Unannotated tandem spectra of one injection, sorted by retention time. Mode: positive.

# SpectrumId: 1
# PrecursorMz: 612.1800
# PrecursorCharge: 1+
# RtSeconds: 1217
MZ,Relative intensity
149.0446,23
221.0840,36
223.0807,13
239.0948,12
281.0508,17
283.0476,14
285.0092,20
287.0063,18
299.0611,13
355.0696,60
356.0702,35
357.0671,100
402.9818,17
417.0346,12

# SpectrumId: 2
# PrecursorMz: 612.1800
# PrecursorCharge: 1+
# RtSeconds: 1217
MZ,Relative intensity
221.0762,5
281.0437,4
283.1496,4
355.1158,55
356.1388,32
357.1178,100
373.2116,5
579.1509,8
595.1608,5

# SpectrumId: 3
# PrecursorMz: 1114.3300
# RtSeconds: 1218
MZ,Relative intensity
243.0565,26
401.3867,29
504.3412,30
757.2699,30
914.7542,25
954.8118,22
993.3611,18
994.7458,33
1026.1089,25
1029.0535,18
1034.3195,100
1062.9840,23
1076.0125,22
1096.6781,43

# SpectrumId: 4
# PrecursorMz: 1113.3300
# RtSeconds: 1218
MZ,Relative intensity
309.2051,46
551.3442,47
636.7502,44
705.3921,58
738.5944,48
750.1807,41
799.5618,40
903.1043,45
1025.1058,100
1039.8502,61
1050.5084,42
1055.5422,41
1094.9009,48
1104.7928,57

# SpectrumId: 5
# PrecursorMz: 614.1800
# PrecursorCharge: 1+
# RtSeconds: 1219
MZ,Relative intensity
149.0448,20
151.0415,11
221.0843,19
222.0845,12
223.0810,26
283.0480,18
287.0067,24
301.0591,14
355.0698,20
356.0702,23
357.0676,100
358.0676,49
359.0653,62
404.9797,13

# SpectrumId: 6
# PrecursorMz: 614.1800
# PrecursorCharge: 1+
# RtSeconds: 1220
MZ,Relative intensity
221.2064,3
223.0788,5
283.0421,5
355.0962,18
356.1121,25
357.1143,100
358.1256,45
359.0918,64
373.2399,4
375.1541,4
581.2773,12
597.2903,9

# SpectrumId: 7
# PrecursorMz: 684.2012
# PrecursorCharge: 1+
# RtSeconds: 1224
MZ,Relative intensity
147.0656,17
149.0447,100
221.0841,98
225.0426,25
239.0945,35
281.0509,20
285.0096,21
341.0171,40
355.0698,31
359.0287,32
400.9839,64
418.9945,23
475.0021,44
569.4008,19

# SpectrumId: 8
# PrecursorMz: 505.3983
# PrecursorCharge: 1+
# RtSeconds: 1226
MZ,Relative intensity
109.1010,68
133.0867,100
266.9100,46
281.0445,53
286.1146,51
332.6762,52
436.1943,60
445.2291,61
445.3008,52

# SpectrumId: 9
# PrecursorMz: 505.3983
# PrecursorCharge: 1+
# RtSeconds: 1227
MZ,Relative intensity
385.2756,8
417.4169,11
420.0268,10
443.3470,12
445.3762,33
446.1614,10
447.2406,16
449.5011,6
461.3348,7
462.3279,6
469.3979,17
487.4466,66
488.3193,18
497.0568,100

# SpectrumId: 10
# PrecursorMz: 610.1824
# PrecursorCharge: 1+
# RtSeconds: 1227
MZ,Relative intensity
147.0655,3
149.0448,15
221.0843,30
239.0950,11
266.9989,9
281.0511,18
285.0096,24
299.0617,15
344.9766,4
355.0699,100
400.9844,15
415.0365,10
418.9947,5

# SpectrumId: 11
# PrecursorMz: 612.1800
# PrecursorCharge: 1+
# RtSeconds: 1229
MZ,Relative intensity
149.0448,23
221.0843,33
223.0806,13
239.0951,12
281.0511,16
283.0483,14
285.0094,20
287.0066,17
299.0614,13
301.0587,12
355.0699,61
356.0704,36
357.0673,100
402.9820,18

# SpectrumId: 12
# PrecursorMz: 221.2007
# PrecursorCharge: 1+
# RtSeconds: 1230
MZ,Relative intensity
113.0696,8
133.0604,10
137.0665,6
151.1547,12
161.0140,13
162.0630,19
163.0773,17
165.0718,6
175.1375,29
177.0838,6
179.1705,16
193.1010,20
203.1275,100
204.2430,11

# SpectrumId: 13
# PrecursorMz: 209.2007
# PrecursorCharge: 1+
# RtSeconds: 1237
MZ,Relative intensity
124.1256,10
135.0244,9
139.1322,6
149.0242,43
150.1096,4
151.1710,9
152.1372,10
153.1352,11
163.1469,11
165.1942,4
166.9454,36
173.1351,4
191.0994,100

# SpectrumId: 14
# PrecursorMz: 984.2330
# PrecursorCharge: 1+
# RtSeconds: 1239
MZ,Relative intensity
771.1348,11
786.4716,4
787.1360,15
845.1171,16
859.1837,10
861.1310,9
877.1475,39
899.0864,6
933.1205,65
947.1916,4
949.1100,100
966.8690,5

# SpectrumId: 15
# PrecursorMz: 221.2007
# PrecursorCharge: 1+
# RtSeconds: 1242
MZ,Relative intensity
125.0366,7
133.0853,7
135.0830,8
149.0930,9
151.1679,7
161.0620,17
163.1791,19
165.1124,6
175.0874,24
177.1110,9
179.0277,11
193.1126,10
203.1006,100
204.1448,7

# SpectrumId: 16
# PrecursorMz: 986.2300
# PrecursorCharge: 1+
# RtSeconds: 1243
MZ,Relative intensity
773.0800,18
789.0807,20
847.1696,17
861.1420,10
863.1991,6
877.2084,7
879.0264,55
900.9924,15
935.1529,72
950.1346,19
951.1866,100
967.8809,10
969.0014,15
969.8046,8

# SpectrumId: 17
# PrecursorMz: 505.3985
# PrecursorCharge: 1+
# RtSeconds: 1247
MZ,Relative intensity
329.1787,5
375.2712,8
384.8681,7
417.3135,18
420.1430,10
421.1246,7
431.2743,5
443.5255,6
445.2592,23
447.2780,15
469.3027,7
487.3736,69
488.3153,26
496.9689,100

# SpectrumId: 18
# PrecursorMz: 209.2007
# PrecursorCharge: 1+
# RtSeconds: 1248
MZ,Relative intensity
100.1290,7
124.0845,8
135.0686,8
139.0738,17
148.9341,57
151.0643,18
152.1679,19
153.0398,11
163.2136,8
167.0654,32
180.9789,7
182.1705,30
191.0193,100
192.1669,6

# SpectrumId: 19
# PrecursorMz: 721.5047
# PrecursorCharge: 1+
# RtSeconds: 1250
MZ,Relative intensity
283.1784,23
463.4160,24
464.4478,76
465.4633,25
531.4722,21
574.6404,82
575.6274,31
591.4510,20
636.3246,64
661.4356,100
663.5176,42
685.7314,29
702.9829,22
703.6188,67

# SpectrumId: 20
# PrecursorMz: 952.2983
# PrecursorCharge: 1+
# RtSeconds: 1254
MZ,Relative intensity
149.0444,18
221.0838,10
223.0634,13
225.0434,14
251.0946,8
266.9983,20
281.0512,33
285.0092,39
299.0609,23
341.0171,48
355.0698,100
359.0280,41
415.0343,6
429.0891,11

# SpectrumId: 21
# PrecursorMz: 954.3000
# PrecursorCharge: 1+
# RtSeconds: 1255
MZ,Relative intensity
341.1046,14
355.0685,65
356.0755,28
357.0583,31
371.1077,13
373.1020,13
429.0914,92
430.0859,66
431.0711,90
445.1407,14
447.1977,12
505.1818,11
890.2600,27
891.2300,100

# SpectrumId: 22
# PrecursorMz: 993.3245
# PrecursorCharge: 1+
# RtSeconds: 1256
MZ,Relative intensity
385.4401,11
831.2189,12
877.5229,12
894.2000,10
905.2870,30
908.2525,27
909.2173,10
931.9247,19
933.0492,22
933.8921,13
935.1709,18
975.0127,46
975.9593,100
976.8328,45

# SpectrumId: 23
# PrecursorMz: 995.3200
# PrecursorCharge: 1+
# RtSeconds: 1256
MZ,Relative intensity
473.9180,31
548.4066,33
647.7369,53
684.2354,43
736.0768,34
819.7119,39
833.0648,38
907.3553,44
910.5891,73
936.1138,67
937.6317,43
976.0504,32
976.9945,100
977.7853,74

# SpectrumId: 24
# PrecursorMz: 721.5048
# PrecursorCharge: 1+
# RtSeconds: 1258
MZ,Relative intensity
283.2723,36
327.0688,32
377.3901,30
463.1625,33
521.3975,37
575.5124,58
633.4555,34
637.2069,37
660.9587,46
661.6945,43
663.4911,100
702.8079,46
703.6565,69
704.8235,85

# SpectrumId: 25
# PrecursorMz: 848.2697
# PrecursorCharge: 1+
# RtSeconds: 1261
MZ,Relative intensity
149.0447,10
223.0634,12
225.0428,9
266.9987,12
281.0508,27
285.0092,33
299.0615,23
341.0171,33
355.0695,100
359.0279,31
371.1008,4
429.0881,11

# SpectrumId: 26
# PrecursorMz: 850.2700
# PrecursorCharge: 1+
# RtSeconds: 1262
MZ,Relative intensity
149.0446,21
223.0637,20
266.9986,16
281.0508,30
285.0092,46
287.0066,16
299.0610,25
341.0172,30
343.0144,16
355.0693,100
356.0695,46
357.0672,71
359.0283,27
361.0249,20

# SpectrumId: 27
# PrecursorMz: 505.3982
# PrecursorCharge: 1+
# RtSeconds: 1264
MZ,Relative intensity
281.1176,10
283.1230,23
417.2778,23
431.4016,11
443.3762,12
445.3614,26
447.1925,16
461.2222,14
470.4050,15
487.3824,85
488.3303,48
491.9490,22
496.8959,100
497.5665,40

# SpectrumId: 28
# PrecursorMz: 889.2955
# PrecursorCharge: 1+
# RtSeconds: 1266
MZ,Relative intensity
443.2016,21
759.5938,20
801.9668,23
804.4785,53
811.5356,17
829.6229,27
830.8744,56
831.7192,19
845.6906,22
853.7545,23
857.4885,19
870.7689,71
871.6523,100
877.6802,20

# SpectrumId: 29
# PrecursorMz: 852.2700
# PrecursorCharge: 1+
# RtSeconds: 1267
MZ,Relative intensity
269.0085,28
343.0802,33
356.1417,34
357.0983,92
371.1426,37
372.2048,68
373.1429,100
374.1750,36
431.1343,38
433.1720,29
446.1797,35
447.1700,91
448.1674,48
449.2236,34

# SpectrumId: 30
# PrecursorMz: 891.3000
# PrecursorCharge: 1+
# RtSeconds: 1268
MZ,Relative intensity
283.3066,100
309.3159,90
413.2862,18
669.0819,42
802.8184,49
804.1781,21
805.9601,75
831.1234,31
831.7277,55
832.9741,26
862.8793,29
872.9655,84
873.6246,66
874.5609,34

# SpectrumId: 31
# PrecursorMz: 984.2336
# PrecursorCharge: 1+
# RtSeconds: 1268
MZ,Relative intensity
122.0726,85
160.0018,94
171.9681,90
249.0084,88
302.8459,98
415.7802,83
444.1079,100
500.1685,98
533.3588,91
567.7795,89
816.1605,84
819.0648,92
831.9272,90
874.9376,90

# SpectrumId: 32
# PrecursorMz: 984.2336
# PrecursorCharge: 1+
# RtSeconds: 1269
MZ,Relative intensity
771.1717,29
787.1410,44
845.2497,8
859.2487,12
875.8762,16
877.1589,100
899.2379,21
900.0726,10
921.2341,10
924.2124,13
949.2772,17
965.9465,14
967.0040,43
968.1457,8

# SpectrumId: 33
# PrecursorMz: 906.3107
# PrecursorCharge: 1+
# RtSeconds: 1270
MZ,Relative intensity
149.0448,20
221.0847,9
223.0634,11
225.0420,13
266.9986,13
281.0508,35
285.0092,37
299.0612,24
341.0172,41
344.9712,5
355.0693,100
359.0277,33
415.0344,8
429.0886,12

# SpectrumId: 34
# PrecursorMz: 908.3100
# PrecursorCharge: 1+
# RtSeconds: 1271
MZ,Relative intensity
281.0359,14
355.0776,72
356.1105,52
357.0808,52
429.1226,12
430.1522,9
431.0845,14
447.1229,10
503.0987,16
504.1816,11
505.1299,24
579.1835,13
816.1056,19
817.1861,100

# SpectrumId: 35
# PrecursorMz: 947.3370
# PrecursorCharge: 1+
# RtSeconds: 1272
MZ,Relative intensity
599.2385,47
635.2776,30
787.6271,32
803.5353,30
847.1543,29
861.4531,43
862.5591,93
886.8553,76
889.1797,46
891.5283,29
911.6642,39
928.8636,52
929.8443,100
930.6657,58

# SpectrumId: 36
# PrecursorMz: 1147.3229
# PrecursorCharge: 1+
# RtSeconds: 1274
MZ,Relative intensity
325.1458,10
355.1503,26
356.1335,6
357.1300,18
371.1906,13
429.2393,42
430.1411,10
431.1796,22
503.2793,17
504.4091,6
505.2662,12
576.9949,8
1111.9071,14
1113.2814,100

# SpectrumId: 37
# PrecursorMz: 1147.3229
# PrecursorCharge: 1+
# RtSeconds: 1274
MZ,Relative intensity
280.9984,21
341.0152,12
355.0901,61
356.1168,27
371.0985,12
429.0981,47
430.1288,56
445.2243,14
502.9363,23
503.9915,17
650.7526,7
1110.5964,12
1111.5715,59
1112.2662,100

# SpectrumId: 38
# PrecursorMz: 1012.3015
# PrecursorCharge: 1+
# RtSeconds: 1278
MZ,Relative intensity
149.0446,28
225.0426,21
237.0790,86
238.0797,27
266.9988,22
281.0507,38
285.0092,43
299.0609,35
341.0169,50
342.0174,26
355.0695,100
356.0697,53
359.0281,45
360.0287,25

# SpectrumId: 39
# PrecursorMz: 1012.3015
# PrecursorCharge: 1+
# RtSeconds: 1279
MZ,Relative intensity
149.0447,20
221.0843,9
223.0634,13
225.0427,17
237.0791,69
266.9987,16
281.0508,36
285.0093,42
299.0614,30
341.0172,47
355.0697,100
359.0282,42
415.0370,8
429.0878,11

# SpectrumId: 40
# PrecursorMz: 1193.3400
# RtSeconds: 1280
MZ,Relative intensity
375.1321,30
499.3661,25
519.2290,19
593.7724,22
879.3699,31
895.8725,46
937.5734,27
1007.8587,27
1024.1169,18
1043.7139,22
1050.9567,32
1108.5724,100
1115.3927,26
1182.6499,67

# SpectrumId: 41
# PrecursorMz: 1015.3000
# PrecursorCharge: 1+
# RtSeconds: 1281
MZ,Relative intensity
281.1375,19
282.1584,15
355.1456,27
356.1403,20
429.1617,41
430.1497,37
431.1691,43
432.2442,22
503.1445,23
504.2181,36
505.1636,32
506.2349,27
966.1517,100
980.4683,32

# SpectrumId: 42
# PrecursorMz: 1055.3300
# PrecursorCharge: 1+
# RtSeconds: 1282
MZ,Relative intensity
500.4363,39
611.0992,25
771.1179,38
811.1253,51
849.3967,44
879.1203,47
879.9713,29
967.0468,46
970.6274,100
981.5766,25
993.2100,40
1020.3719,48
1036.8865,67
1046.2281,69

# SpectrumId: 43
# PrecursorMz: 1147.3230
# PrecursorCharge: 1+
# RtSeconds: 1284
MZ,Relative intensity
266.9769,21
342.1317,17
355.1909,68
356.0515,18
357.1700,47
371.1219,17
429.1325,37
431.0467,21
497.4130,20
813.2800,24
1111.8080,28
1112.8136,62
1113.4445,100
1129.8772,47

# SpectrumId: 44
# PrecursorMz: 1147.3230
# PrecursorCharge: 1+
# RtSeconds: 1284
MZ,Relative intensity
341.0357,18
342.1856,11
355.1501,8
356.0722,18
429.1647,16
503.2224,8
713.4218,8
727.3291,6
834.5955,8
997.7383,9
1062.6140,7
1087.1910,8
1111.1638,7
1112.3173,100

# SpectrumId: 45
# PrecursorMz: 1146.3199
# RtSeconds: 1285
MZ,Relative intensity
327.3107,24
343.0702,14
355.4369,37
371.2539,36
429.3562,34
525.4335,13
714.2259,18
790.6867,12
811.5606,13
952.6498,31
1061.4008,17
1088.6957,27
1110.0444,12
1111.3169,100

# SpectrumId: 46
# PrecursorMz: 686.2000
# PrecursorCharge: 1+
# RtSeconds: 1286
MZ,Relative intensity
149.0447,63
221.0842,75
225.0429,49
285.0093,29
341.0173,100
342.0177,64
343.0152,100
355.0698,68
356.0699,43
357.0674,70
359.0282,91
360.0284,55
361.0256,91
431.0864,58

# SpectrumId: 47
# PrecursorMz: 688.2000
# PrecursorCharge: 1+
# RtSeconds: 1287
MZ,Relative intensity
149.0446,53
221.0842,47
223.0801,36
225.0432,35
341.0169,38
342.0176,43
343.0150,100
344.0157,46
345.0134,36
357.0670,74
360.0287,37
361.0257,93
362.0260,43
431.0864,39

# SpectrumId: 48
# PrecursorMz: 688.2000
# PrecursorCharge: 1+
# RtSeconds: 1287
MZ,Relative intensity
342.0422,6
343.0446,16
344.0369,7
345.0408,6
355.0925,6
356.0969,7
357.0990,21
358.0892,10
359.0858,10
429.0969,16
430.1474,28
431.1128,100
432.1174,60
433.1010,80

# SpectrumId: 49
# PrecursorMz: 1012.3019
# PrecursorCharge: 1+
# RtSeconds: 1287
MZ,Relative intensity
149.0447,27
221.0837,13
225.0419,18
237.0791,77
266.9986,18
281.0507,36
285.0087,44
299.0619,34
341.0173,55
355.0694,100
359.0282,51
400.9829,9
415.0334,9
429.0870,9

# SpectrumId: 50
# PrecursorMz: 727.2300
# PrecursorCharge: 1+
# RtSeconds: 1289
MZ,Relative intensity
355.9604,29
429.1779,36
567.1407,19
595.3942,19
615.7018,19
625.1807,36
628.6926,30
647.3647,31
666.6758,58
681.0401,23
698.5564,31
708.8575,30
709.6501,97
710.5970,100

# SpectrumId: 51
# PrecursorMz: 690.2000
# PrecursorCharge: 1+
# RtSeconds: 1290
MZ,Relative intensity
149.0449,39
151.0413,35
223.0806,53
227.0396,40
343.0150,80
344.0153,67
345.0131,100
357.0671,54
358.0672,48
359.0642,75
361.0262,80
362.0267,66
363.0235,84
433.0840,47

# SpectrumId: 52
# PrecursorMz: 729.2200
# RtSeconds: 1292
MZ,Relative intensity
92.1121,63
133.0850,100
265.0303,63
297.2584,65
374.3727,61
464.0253,61
561.8653,72
585.4622,61
628.3593,62
676.5333,78

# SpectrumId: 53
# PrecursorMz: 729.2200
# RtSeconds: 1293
MZ,Relative intensity
390.3649,10
441.4618,14
455.5024,22
456.3409,22
469.4970,19
565.6636,37
566.6091,46
580.7836,7
669.4407,19
693.9592,18
700.5350,9
710.5033,18
711.5934,100
712.7028,52

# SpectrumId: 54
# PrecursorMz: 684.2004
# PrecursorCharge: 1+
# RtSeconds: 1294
MZ,Relative intensity
149.0447,32
207.0322,8
221.0841,48
225.0428,31
239.0948,17
266.9990,8
281.0509,19
285.0094,22
299.0614,15
341.0172,100
355.0697,73
359.0281,89
400.9840,16
429.0879,45

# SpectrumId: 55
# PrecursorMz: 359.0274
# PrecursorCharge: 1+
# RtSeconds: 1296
MZ,Relative intensity
91.0074,29
124.0394,24
195.0636,25
197.0836,27
226.8518,32
255.1188,35
270.9912,34
287.0079,99
288.0049,100
289.0045,65
317.1219,27

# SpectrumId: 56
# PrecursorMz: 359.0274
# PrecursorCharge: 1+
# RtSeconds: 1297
MZ,Relative intensity
189.0025,10
197.0436,12
212.9926,10
255.2193,23
271.2045,28
298.1814,14
299.1812,39
300.2373,10
301.0217,15
313.2455,17
315.1609,13
340.3194,19
341.2795,100
342.1508,31

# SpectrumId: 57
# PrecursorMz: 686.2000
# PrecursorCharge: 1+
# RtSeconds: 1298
MZ,Relative intensity
149.0447,62
221.0841,77
225.0432,51
341.0172,97
342.0174,52
343.0151,100
355.0696,72
356.0704,38
357.0673,76
359.0281,87
360.0285,50
361.0255,95
429.0876,28
431.0861,58

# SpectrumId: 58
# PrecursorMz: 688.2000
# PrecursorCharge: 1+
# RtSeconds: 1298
MZ,Relative intensity
149.0447,46
221.0843,39
223.0806,42
225.0432,34
342.0167,34
343.0147,100
344.0154,37
345.0137,39
357.0676,74
359.0605,31
361.0258,80
362.0250,40
363.0241,40
431.0856,35

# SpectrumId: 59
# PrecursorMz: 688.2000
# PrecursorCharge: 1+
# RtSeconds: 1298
MZ,Relative intensity
341.1012,5
343.0156,13
344.0270,5
345.0164,8
355.0681,6
356.1225,8
357.1133,18
358.0256,9
359.0648,11
429.0883,16
430.1464,26
431.1158,100
432.1033,54
433.1071,80

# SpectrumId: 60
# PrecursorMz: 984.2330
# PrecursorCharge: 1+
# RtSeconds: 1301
MZ,Relative intensity
149.0448,18
223.0633,20
225.0433,20
281.0508,45
285.0095,46
299.0613,34
341.0171,39
342.0168,16
343.0155,18
355.0695,100
356.0704,43
357.0670,50
359.0279,37
361.0259,17

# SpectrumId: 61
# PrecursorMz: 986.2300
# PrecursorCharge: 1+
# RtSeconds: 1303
MZ,Relative intensity
281.0086,47
282.0273,48
283.0178,51
343.0139,47
355.0812,82
356.9996,100
371.0053,86
372.0645,48
373.0721,67
431.1039,73
447.0876,90
879.1752,44
935.2681,53
968.9797,61

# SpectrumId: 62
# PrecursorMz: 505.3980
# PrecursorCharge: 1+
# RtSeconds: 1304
MZ,Relative intensity
193.1448,8
283.0658,12
417.2682,10
431.2612,10
445.1369,45
446.5125,12
447.2798,34
461.3676,11
469.4260,25
487.2772,100
488.1720,21
491.9167,16
496.7584,95
497.4126,31

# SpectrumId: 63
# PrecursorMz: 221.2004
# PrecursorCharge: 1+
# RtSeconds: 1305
MZ,Relative intensity
132.9641,13
136.0765,8
149.1616,9
150.1009,6
160.9038,26
161.9831,13
163.0415,22
164.1951,7
175.2045,21
177.0879,6
179.0503,21
193.1309,9
203.0913,100
204.2405,8

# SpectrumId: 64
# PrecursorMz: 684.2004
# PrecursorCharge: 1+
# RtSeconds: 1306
MZ,Relative intensity
149.0448,31
207.0322,9
221.0842,47
225.0428,31
239.0948,16
281.0509,18
285.0095,21
299.0616,16
341.0173,100
355.0697,73
359.0281,88
400.9842,17
429.0879,44
475.0028,9

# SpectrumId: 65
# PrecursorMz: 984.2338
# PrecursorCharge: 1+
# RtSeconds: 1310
MZ,Relative intensity
149.0452,24
266.9996,15
281.0488,33
285.0091,55
286.0070,17
299.0610,37
341.0177,30
342.0134,14
343.0128,16
355.0696,100
356.0702,48
357.0669,48
359.0299,37
361.0225,14

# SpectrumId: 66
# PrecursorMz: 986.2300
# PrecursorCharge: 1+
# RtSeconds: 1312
MZ,Relative intensity
759.0922,7
846.7016,15
847.3219,35
859.6662,4
861.1299,44
862.3651,6
863.1902,27
877.1357,9
878.3979,33
879.2653,100
951.2767,3
968.9724,5

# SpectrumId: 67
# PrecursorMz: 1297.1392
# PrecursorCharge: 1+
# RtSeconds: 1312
MZ,Relative intensity
1160.9823,4
1174.2051,4
1175.1111,23
1249.2045,25
1263.1105,100
1265.1814,14
1281.1239,4

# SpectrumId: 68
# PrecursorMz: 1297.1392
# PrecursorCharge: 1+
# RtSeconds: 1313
MZ,Relative intensity
1160.0758,4
1173.3528,4
1174.0955,21
1190.1392,3
1248.0599,31
1262.0938,100
1263.9926,14
1280.0547,3

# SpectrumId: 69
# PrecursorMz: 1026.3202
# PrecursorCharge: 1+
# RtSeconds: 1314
MZ,Relative intensity
149.0446,35
223.0634,16
225.0426,35
266.9977,16
281.0507,48
285.0093,64
286.0089,18
299.0614,30
341.0172,56
342.0164,25
355.0695,100
356.0697,50
359.0277,51
360.0280,18

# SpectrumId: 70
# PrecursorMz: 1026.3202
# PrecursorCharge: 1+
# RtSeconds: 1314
MZ,Relative intensity
149.0446,24
221.0835,13
223.0632,12
225.0427,21
251.0952,8
266.9982,18
281.0508,38
285.0089,41
299.0610,33
341.0170,47
355.0694,100
359.0278,44
415.0368,10
429.0896,11

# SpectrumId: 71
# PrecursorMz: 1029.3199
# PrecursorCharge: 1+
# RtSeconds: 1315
MZ,Relative intensity
281.0540,25
355.1060,26
356.1238,21
357.1072,20
429.1209,44
430.0845,40
431.1309,44
432.1313,21
503.0724,23
504.1635,36
505.1459,46
506.2265,26
965.1699,18
966.2297,100

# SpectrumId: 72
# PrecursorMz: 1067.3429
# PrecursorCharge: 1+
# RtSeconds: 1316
MZ,Relative intensity
706.3782,21
728.3962,22
841.9758,16
891.0438,23
974.7551,13
983.3835,38
992.3792,17
1009.5408,22
1010.9762,26
1024.0986,21
1031.8015,17
1050.6187,20
1051.9863,14
1059.5057,100

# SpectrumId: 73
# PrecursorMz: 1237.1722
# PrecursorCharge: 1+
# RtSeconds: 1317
MZ,Relative intensity
1013.0026,4
1027.1229,9
1100.4806,14
1101.1093,50
1114.4777,10
1115.1713,27
1188.3730,13
1189.1554,100
1189.7971,4
1202.5090,13
1203.2063,70
1204.4011,6
1205.2637,22
1221.1361,19

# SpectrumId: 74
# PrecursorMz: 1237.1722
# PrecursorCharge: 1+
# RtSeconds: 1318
MZ,Relative intensity
1011.9432,4
1026.0306,9
1099.2169,8
1100.0331,47
1113.4955,6
1114.1234,22
1130.1443,3
1188.0007,100
1201.9874,66
1203.9946,24
1219.4911,5
1220.1600,12

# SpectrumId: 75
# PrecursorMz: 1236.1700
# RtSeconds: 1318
MZ,Relative intensity
1011.0676,5
1025.0646,13
1099.0538,57
1113.1022,31
1129.0494,4
1187.0826,100
1201.1025,68
1203.0930,22
1219.1226,14

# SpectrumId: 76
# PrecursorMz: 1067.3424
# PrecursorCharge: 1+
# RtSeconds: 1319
MZ,Relative intensity
309.2597,18
522.6154,20
733.6351,47
956.6242,18
979.1349,51
980.2812,20
982.7601,48
1006.8040,40
1024.0179,22
1030.8900,18
1032.9869,37
1048.7135,40
1050.0104,100
1051.0961,51

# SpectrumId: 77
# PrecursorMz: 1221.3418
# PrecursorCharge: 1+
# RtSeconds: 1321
MZ,Relative intensity
281.0402,8
341.1098,12
355.0838,29
356.1208,11
371.1132,5
429.0965,31
430.1100,13
445.2665,5
503.1393,23
504.1260,20
1170.3057,9
1184.3751,4
1185.1226,18
1186.2843,100

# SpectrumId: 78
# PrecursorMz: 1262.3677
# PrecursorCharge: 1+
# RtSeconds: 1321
MZ,Relative intensity
666.6329,4
951.8401,4
1012.9346,4
1041.1198,6
1086.8688,20
1097.5647,4
1100.9961,28
1173.0262,9
1174.1984,15
1175.0513,100
1201.2299,4
1203.6285,6
1245.1304,5
1245.9589,11

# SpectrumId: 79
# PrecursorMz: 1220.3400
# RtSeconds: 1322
MZ,Relative intensity
266.9267,5
280.9884,18
325.0344,8
340.9984,16
354.9894,45
371.1369,9
429.1156,54
445.1046,11
503.0397,47
724.8143,4
1169.1892,6
1183.2046,7
1184.4895,33
1185.3076,100

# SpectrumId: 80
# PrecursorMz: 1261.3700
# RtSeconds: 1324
MZ,Relative intensity
547.5926,26
593.2207,69
936.9816,6
971.1255,50
989.3001,35
1005.4985,23
1039.2771,30
1098.7948,35
1143.5513,29
1172.3029,28
1173.2012,100
1176.7096,44
1190.2031,45
1214.2870,11

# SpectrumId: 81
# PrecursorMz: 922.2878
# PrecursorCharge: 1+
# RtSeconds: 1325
MZ,Relative intensity
149.0447,13
223.0635,13
225.0428,11
266.9987,14
281.0508,31
285.0093,40
299.0614,25
341.0172,40
355.0696,100
359.0280,36
371.1006,5
415.0351,4
429.0874,10

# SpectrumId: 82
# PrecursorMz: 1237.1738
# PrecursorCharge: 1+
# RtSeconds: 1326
MZ,Relative intensity
1013.0189,6
1027.1777,10
1099.9752,5
1101.0763,49
1114.3446,7
1115.1470,45
1130.5186,17
1131.1561,58
1189.1285,100
1202.5344,8
1203.2290,36
1204.6112,6
1205.2510,12
1221.0603,39

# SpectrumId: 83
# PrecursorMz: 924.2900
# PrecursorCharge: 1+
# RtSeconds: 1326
MZ,Relative intensity
149.0444,21
223.0631,18
266.9981,19
281.0510,40
285.0088,50
286.0093,20
299.0616,35
341.0171,51
355.0692,100
356.0700,53
357.0676,59
359.0283,33
360.0284,19
361.0255,20

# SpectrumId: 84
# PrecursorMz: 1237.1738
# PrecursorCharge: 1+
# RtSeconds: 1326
MZ,Relative intensity
1011.8847,4
1025.9755,10
1099.1934,5
1100.0933,47
1113.1820,9
1114.0519,41
1129.4623,19
1130.1229,49
1188.0349,100
1201.9995,37
1203.1932,5
1204.0782,11
1219.5275,7
1220.1400,28

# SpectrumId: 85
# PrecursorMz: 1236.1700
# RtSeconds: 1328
MZ,Relative intensity
1011.0956,7
1025.0902,17
1099.0978,59
1113.1089,54
1128.2467,8
1129.1661,83
1187.1298,100
1201.1544,48
1203.1609,20
1218.1285,4
1219.1226,32
1219.9535,4

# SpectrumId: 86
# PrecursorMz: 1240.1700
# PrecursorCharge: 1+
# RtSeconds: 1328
MZ,Relative intensity
1029.1555,10
1102.2255,8
1103.1316,46
1116.2002,11
1117.1300,44
1131.5464,9
1132.5328,18
1133.1630,72
1190.6495,28
1191.2814,100
1204.6213,17
1205.3602,41
1206.9894,27
1223.1506,59

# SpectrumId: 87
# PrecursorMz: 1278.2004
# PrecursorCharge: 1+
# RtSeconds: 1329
MZ,Relative intensity
670.0198,28
881.5959,30
895.5627,24
948.6997,31
1029.2590,33
1091.3446,25
1191.3143,77
1195.0765,54
1203.2654,39
1210.2510,43
1217.6890,100
1225.0526,30
1241.6044,51
1261.1971,88

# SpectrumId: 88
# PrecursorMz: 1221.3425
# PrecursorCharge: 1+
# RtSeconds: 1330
MZ,Relative intensity
251.8855,13
281.0203,12
355.2214,16
356.1183,7
429.2277,28
430.2544,11
431.1529,12
445.2219,9
502.9865,8
505.2980,15
1171.3059,9
1184.9182,10
1186.6255,49
1187.4802,100

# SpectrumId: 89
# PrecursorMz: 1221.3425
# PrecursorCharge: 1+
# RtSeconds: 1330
MZ,Relative intensity
281.0540,8
355.1147,29
356.0989,15
428.2086,12
429.1342,47
430.0876,25
446.1736,9
503.1420,13
504.1579,19
1169.7789,7
1175.7319,11
1184.5825,9
1185.6859,33
1186.4081,100

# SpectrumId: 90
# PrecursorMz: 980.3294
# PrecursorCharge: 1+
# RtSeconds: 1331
MZ,Relative intensity
147.0656,4
149.0447,24
221.0832,11
223.0633,15
225.0425,20
266.9987,19
281.0505,37
285.0091,42
299.0613,32
341.0170,52
355.0692,100
359.0274,48
415.0358,6
429.0874,15

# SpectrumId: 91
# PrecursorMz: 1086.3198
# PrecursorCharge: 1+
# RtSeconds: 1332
MZ,Relative intensity
281.0027,63
355.0677,37
356.3087,42
429.1121,41
430.0861,37
483.2922,30
503.1714,46
504.1255,67
789.3720,31
1022.3270,34
1037.5098,29
1038.2896,100
1052.2554,53
1071.1777,35

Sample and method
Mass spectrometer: LTQ Velos ETD
Study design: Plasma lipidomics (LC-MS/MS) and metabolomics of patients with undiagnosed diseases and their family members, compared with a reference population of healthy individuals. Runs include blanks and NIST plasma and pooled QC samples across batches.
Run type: blank
Method: LC-MS/MS lipidomics, positive mode
Title: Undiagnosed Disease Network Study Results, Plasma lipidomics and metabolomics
